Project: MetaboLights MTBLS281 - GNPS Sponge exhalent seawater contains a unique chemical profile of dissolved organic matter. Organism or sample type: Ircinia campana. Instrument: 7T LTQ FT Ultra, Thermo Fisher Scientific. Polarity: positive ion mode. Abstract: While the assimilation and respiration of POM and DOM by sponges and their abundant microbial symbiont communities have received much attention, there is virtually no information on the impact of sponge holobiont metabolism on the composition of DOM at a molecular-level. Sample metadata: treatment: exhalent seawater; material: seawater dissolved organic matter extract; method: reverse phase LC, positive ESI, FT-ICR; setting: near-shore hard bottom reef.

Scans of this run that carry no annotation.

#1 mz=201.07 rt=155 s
ProductMz      Int.
-------------------
 185.9249       999
 183.0380       530
 184.0884       366
 142.1371       240
 154.9305       218
 173.0701       179
 129.0177       159
 168.0779       126
 111.0711        69
  85.9361        69
 192.1431        67
 141.1550        67
 159.0766        53
 156.9804        51

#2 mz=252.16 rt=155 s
ProductMz      Int.
-------------------
 234.1155       999
 208.0720       402
 192.1196       281
 206.0452       243
 234.9861       216
 220.0457       201
 194.0943       199
 174.2101       168
 160.1993       156
 176.1775       138
 224.0983       137
 166.0987       116
 207.0914       105
 193.1775       104

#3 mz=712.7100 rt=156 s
ProductMz      Int.
-------------------
 694.0907       999
 695.0532       529
 696.0753       269
 668.2578       254
 675.9878       137
 630.0123       123
 652.2493       101
 669.5260        97
 665.5295        95
 633.4606        88
 685.1585        81
 651.2133        76
 637.0840        71
 649.2224        71

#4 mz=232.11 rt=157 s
ProductMz      Int.
-------------------
 196.0718       999
 214.0147       654
 185.8960       305
 204.0652       257
 124.1020       162
 168.0250       136
 172.1157       126
 152.0220       118
 215.0278       106
 178.1214        79
 199.9335        76
 110.0807        75
 150.1212        66
 188.0585        65

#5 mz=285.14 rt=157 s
ProductMz      Int.
-------------------
 267.1080       999
 268.0194       179
 239.0608       129
 249.0179       127
 241.1893       116
 266.1639       115
 207.1550        98
 225.0145        81
 223.2003        75
 257.2018        46
 152.0178        41

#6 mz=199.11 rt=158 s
ProductMz      Int.
-------------------
 139.0179       999
 180.9461       618
 182.0207       175
 157.9445       171
 110.0309       140
 125.0545       121
 163.1755       103
 137.0406        90
  82.9902        86
 121.0075        83
 106.9625        77
 153.0961        77
 114.0098        72
  97.0567        59

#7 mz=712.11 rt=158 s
ProductMz      Int.
-------------------
 694.1204       999
 693.0628       480
 695.0601       418
 668.2438       403
 676.0455       313
 676.8486       153
 647.8143       121
 606.4382       119
 650.4102       116
 632.0577       104
 549.7316        98
 570.2664        97
 351.1259        95
 349.8052        94

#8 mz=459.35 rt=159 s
ProductMz      Int.
-------------------
 441.0969       999
 442.1073       477
 422.9825       214
 415.1737       208
 413.2037       108
 416.1183        86
 424.0649        83
 398.1115        78
 414.0930        63
 371.2420        54
 379.3455        52
 397.0798        45
 450.1937        42
 395.1311        42

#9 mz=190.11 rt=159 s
ProductMz      Int.
-------------------
 129.9742       999
 172.0155       301
 147.9697        95
 162.0506        66
 143.9879        61

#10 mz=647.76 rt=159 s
ProductMz      Int.
-------------------
 629.1749       999
 630.1478       368
 611.0618       142
 601.1099       120
 604.2651       116
 603.1210        81
 631.1729        78
 602.2198        73
 518.1741        68
 612.1151        61
 628.6606        50
 586.2253        46
 639.1623        45
 583.0979        43

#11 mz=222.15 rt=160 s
ProductMz      Int.
-------------------
 204.0822       999
 176.0414       244
 178.0292       158
 194.1341       148
 146.0331       146
 177.1144       139
 148.0498       136
 205.0738       135
 180.1103       130
 207.1085       115
 156.0391        98
 160.1462        86
 164.0431        85
 162.0657        80

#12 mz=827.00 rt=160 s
ProductMz      Int.
-------------------
 809.3812       999
 808.2680       918
 795.2455       406
 783.1470       353
 807.5296       341
 640.3476       320
 524.3271       319
 781.2697       319
 320.1065       308
 607.0908       304
 810.2602       299
 653.3210       275
 669.2916       244
 349.0461       229
